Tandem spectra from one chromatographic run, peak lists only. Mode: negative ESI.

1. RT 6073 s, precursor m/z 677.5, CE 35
```
271.2|20
507.6|20
546.6|18
617.5|21
619.7|19
633.0|24
634.6|20
635.8|14
638.2|14
661.4|100
```

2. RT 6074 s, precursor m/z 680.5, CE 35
```
272.3|35
313.2|28
592.6|51
605.6|33
622.7|36
634.1|35
635.1|29
644.3|45
661.7|54
662.6|100
```

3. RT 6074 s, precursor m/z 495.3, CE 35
```
240.9|5
431.0|100
450.4|4
451.3|5
476.5|6
477.5|22
478.5|10
479.4|7
```

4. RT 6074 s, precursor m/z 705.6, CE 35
```
299.4|100
619.5|28
649.9|17
653.5|84
661.2|41
663.4|18
670.9|12
671.7|14
688.7|26
689.6|18
```

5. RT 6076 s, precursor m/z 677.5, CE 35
```
616.0|90
617.0|20
618.0|22
620.9|22
632.3|76
633.6|41
657.7|21
660.0|100
661.0|93
664.0|18
```

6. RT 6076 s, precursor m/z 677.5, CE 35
```
271.2|42
396.2|60
607.7|35
617.0|37
619.0|39
625.6|40
633.5|53
659.1|33
661.0|90
662.0|100
```

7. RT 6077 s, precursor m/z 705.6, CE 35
```
299.4|100
644.4|14
653.6|52
661.3|33
663.3|21
664.3|13
671.5|13
689.0|10
689.7|12
690.7|11
```

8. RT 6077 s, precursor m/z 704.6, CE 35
```
448.5|12
449.5|37
650.6|30
658.0|17
660.1|13
668.6|21
686.0|100
686.9|76
687.8|77
688.7|36
```

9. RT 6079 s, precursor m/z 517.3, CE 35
```
463.5|100
471.5|5
499.5|6
501.4|4
```

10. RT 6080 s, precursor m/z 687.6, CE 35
```
581.1|7
643.0|18
643.8|100
```

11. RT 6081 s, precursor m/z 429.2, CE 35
```
159.0|9
325.5|14
339.4|39
341.4|31
343.3|11
387.4|10
388.3|8
393.4|13
411.2|100
414.2|15
```

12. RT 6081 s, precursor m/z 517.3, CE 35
```
449.4|5
463.4|100
471.2|11
473.4|18
499.2|17
501.6|6
```

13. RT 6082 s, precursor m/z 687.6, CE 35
```
581.1|8
641.6|7
642.8|23
643.8|100
671.6|9
```

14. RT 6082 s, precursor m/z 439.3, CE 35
```
347.4|19
355.5|11
369.4|14
381.4|13
395.3|15
397.3|39
405.5|21
422.3|9
422.9|11
423.5|100
```

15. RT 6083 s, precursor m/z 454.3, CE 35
```
407.6|21
408.4|100
436.1|4
```

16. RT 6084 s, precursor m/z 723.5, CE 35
```
297.3|54
315.1|55
387.4|100
669.5|64
676.9|18
679.6|43
704.2|23
705.7|53
706.7|20
723.3|28
```

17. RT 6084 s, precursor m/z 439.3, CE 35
```
333.5|22
347.4|17
353.5|17
381.5|20
387.5|20
395.1|37
397.5|26
403.3|21
413.4|15
423.4|100
```

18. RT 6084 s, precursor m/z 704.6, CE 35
```
449.4|50
450.4|24
645.4|20
650.6|24
668.6|11
676.7|12
685.7|74
686.6|64
687.6|100
688.7|54
```

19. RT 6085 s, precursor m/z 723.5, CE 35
```
253.2|57
297.4|85
387.3|93
388.5|33
569.3|37
651.5|100
688.3|36
695.7|29
706.4|60
707.3|55
```

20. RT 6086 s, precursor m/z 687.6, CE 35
```
641.7|100
```

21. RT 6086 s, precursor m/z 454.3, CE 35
```
407.6|21
408.4|100
```

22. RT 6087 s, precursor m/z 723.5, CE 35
```
253.4|22
297.3|100
339.4|26
387.5|69
464.0|25
622.2|22
679.8|44
687.3|25
704.9|33
705.7|43
```

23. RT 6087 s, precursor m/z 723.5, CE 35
```
253.4|45
297.2|83
315.1|35
387.5|65
388.2|39
647.6|35
680.3|40
686.4|42
705.9|100
707.5|45
```

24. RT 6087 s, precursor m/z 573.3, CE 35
```
519.8|33
520.6|100
```

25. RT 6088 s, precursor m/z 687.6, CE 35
```
641.7|100
```

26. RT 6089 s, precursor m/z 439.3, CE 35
```
349.4|14
379.5|11
381.5|15
392.7|7
393.5|6
394.7|9
395.4|24
403.2|16
421.4|100
422.5|8
```

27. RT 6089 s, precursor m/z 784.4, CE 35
```
454.2|100
455.3|32
730.7|5
740.6|6
748.5|16
749.5|19
```

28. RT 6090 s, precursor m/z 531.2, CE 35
```
243.1|26
244.0|13
257.9|12
284.9|17
341.2|10
495.4|26
496.3|100
512.3|19
513.3|40
514.2|30
```

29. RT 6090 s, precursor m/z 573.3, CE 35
```
519.5|18
520.5|100
```

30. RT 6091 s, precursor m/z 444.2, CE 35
```
353.4|36
387.5|100
388.5|42
389.4|26
399.6|27
406.9|27
407.6|80
425.3|73
426.4|40
427.2|44
```

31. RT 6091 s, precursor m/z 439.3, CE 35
```
299.3|8
324.5|9
331.3|18
349.3|9
367.3|18
377.5|10
385.3|9
395.5|11
403.5|24
421.4|100
```

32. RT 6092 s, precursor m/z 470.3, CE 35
```
426.4|100
451.4|32
452.5|29
453.2|7
```

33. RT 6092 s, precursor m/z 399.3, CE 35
```
325.4|100
327.5|41
337.4|21
339.2|21
343.4|66
345.3|63
355.1|73
363.0|30
371.1|21
381.4|41
```

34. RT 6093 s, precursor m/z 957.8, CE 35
```
627.5|36
746.5|28
748.7|30
803.0|30
866.2|39
867.9|38
889.3|56
895.7|43
899.7|100
957.6|85
```

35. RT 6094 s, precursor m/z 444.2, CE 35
```
353.7|46
387.4|100
388.5|36
389.5|23
399.4|45
400.3|17
407.4|100
408.4|21
415.3|23
425.6|41
```

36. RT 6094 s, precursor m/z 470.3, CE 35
```
426.2|100
451.4|34
452.3|17
453.3|5
```

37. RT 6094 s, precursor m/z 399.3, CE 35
```
325.3|100
327.4|32
337.1|54
339.3|24
341.2|32
343.5|85
345.1|50
355.4|56
380.5|28
381.3|76
```

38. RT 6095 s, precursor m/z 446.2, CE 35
```
143.2|29
302.1|23
356.2|32
382.2|23
389.4|31
410.2|100
419.6|32
428.5|35
429.4|23
431.3|46
```

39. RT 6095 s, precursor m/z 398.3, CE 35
```
326.4|100
330.4|24
335.7|26
344.3|97
351.4|42
354.0|43
355.7|29
378.4|41
379.7|32
380.5|34
```

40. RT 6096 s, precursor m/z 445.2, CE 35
```
353.3|22
381.1|100
388.5|15
391.2|19
401.4|22
407.3|21
408.5|31
409.4|19
426.6|16
427.4|27
```

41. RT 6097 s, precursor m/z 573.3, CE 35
```
519.4|100
```

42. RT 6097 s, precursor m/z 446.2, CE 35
```
331.7|41
356.4|33
401.5|36
408.5|69
409.6|43
410.4|90
427.6|100
428.4|47
429.2|63
431.4|62
```

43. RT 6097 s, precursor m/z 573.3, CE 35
```
519.5|100
520.4|11
521.5|55
538.6|5
557.4|4
```

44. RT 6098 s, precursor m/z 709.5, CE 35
```
279.3|100
299.5|9
300.4|4
387.4|54
447.3|12
653.4|5
655.6|15
```

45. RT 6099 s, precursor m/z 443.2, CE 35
```
277.4|18
335.4|17
339.4|24
353.3|72
387.4|88
397.3|18
399.3|30
407.4|100
424.3|27
425.5|37
```

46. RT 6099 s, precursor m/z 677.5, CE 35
```
475.8|19
533.3|18
613.1|100
615.8|43
623.7|39
631.2|20
633.1|26
647.9|21
659.1|54
659.8|96
```

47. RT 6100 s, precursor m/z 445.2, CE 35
```
354.3|18
355.3|12
381.1|100
388.4|15
401.4|24
407.5|18
408.4|24
409.5|25
426.4|15
427.2|24
```

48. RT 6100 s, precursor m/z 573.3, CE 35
```
519.5|100
```

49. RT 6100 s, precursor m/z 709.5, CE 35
```
279.3|100
299.2|9
387.4|58
447.3|9
655.3|9
691.7|6
```

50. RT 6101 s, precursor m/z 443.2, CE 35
```
335.3|22
337.4|13
353.4|40
355.3|21
387.2|51
389.6|23
399.5|26
407.4|100
424.6|23
425.5|26
```

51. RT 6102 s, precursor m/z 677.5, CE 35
```
445.5|32
615.7|100
619.4|42
631.3|62
633.4|69
641.7|80
643.7|36
657.3|32
658.7|29
659.7|39
```

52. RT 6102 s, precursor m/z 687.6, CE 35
```
641.8|40
642.7|100
```

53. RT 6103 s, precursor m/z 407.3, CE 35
```
389.3|100
```

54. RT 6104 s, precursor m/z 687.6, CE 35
```
641.8|27
642.7|100
```

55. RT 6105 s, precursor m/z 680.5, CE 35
```
350.0|36
446.6|59
467.2|37
592.5|29
620.3|44
622.4|36
626.5|40
636.4|45
661.8|86
662.5|100
```

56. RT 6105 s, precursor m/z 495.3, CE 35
```
431.0|100
433.4|14
451.1|4
459.2|5
476.6|6
477.5|24
478.5|6
479.3|9
480.3|7
495.4|5
```

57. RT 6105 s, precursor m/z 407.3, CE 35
```
389.4|100
```

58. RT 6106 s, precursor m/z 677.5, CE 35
```
345.4|54
389.6|40
398.4|28
581.5|28
615.8|61
631.9|86
632.5|100
642.0|28
659.9|43
660.7|74
```

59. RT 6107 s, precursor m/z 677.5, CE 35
```
426.9|47
569.1|34
605.8|33
633.0|38
633.7|53
635.6|84
637.3|44
660.4|82
661.9|100
662.6|51
```

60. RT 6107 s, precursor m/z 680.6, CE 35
```
589.3|41
617.1|44
633.6|60
636.3|89
637.4|59
639.5|30
652.0|31
661.8|100
662.9|35
665.5|54
```

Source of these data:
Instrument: LTQ-FT (Thermo Fisher Scientific)
Sample: a blank or control run
Study: LC-MS analysis of parsley
